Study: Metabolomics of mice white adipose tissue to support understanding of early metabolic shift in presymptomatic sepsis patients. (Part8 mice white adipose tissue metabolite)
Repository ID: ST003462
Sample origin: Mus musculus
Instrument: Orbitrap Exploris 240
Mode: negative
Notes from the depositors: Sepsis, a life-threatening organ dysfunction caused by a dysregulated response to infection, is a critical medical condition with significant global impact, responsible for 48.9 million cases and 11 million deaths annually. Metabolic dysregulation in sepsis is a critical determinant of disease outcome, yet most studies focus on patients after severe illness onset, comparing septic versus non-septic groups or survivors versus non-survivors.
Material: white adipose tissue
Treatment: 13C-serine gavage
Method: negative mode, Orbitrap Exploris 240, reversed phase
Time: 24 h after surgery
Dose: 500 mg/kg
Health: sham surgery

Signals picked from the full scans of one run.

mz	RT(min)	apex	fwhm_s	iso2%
285.853	8.63	3.1e4	18	-
204.974	8.63	3.1e4	18	-
404.846	8.64	1.9e5	81	-
228.846	8.64	1.4e5	58	-
223.901	8.64	1.1e5	5	-
161.850	8.64	1.1e5	58	-
176.910	8.64	9.5e4	53	-
239.903	8.64	8.9e4	85	-
670.780	8.64	8.0e4	60	-
207.976	8.64	6.3e4	48	-
498.785	8.64	4.5e4	59	-
180.919	8.64	3.9e4	4	-
299.825	8.64	3.4e4	12	-
398.887	8.64	3.2e4	9	-
328.827	8.65	1.4e5	85	-
604.792	8.65	5.4e4	48	-
617.767	8.65	4.9e4	8	-
288.936	8.65	3.4e4	14	-
474.192	8.65	3.4e4	5	-
159.887	8.65	3.4e4	15	-
146.931	8.66	6.4e4	49	-
754.740	8.66	6.1e4	72	-
616.768	8.66	4.5e4	7	-
103.920	8.66	4.5e4	61	-
176.949	8.66	3.3e4	9	-
262.858	8.66	3.2e4	7	-
573.789	8.67	3.7e4	20	-
592.763	8.67	3.2e4	5	-
388.155	8.68	6.9e4	3	-
539.825	8.68	3.9e4	18	-
538.801	8.68	3.3e4	10	-
313.239	8.69	1.9e5	4	-
178.978	8.69	1.7e5	85	-
792.690	8.69	1.2e5	65	-
223.901	8.69	9.2e4	7	-
458.161	8.69	9.1e4	3	-
724.703	8.69	5.3e4	55	-
342.854	8.69	4.4e4	53	-
410.812	8.69	4.4e4	13	-
576.862	8.69	3.3e4	9	-
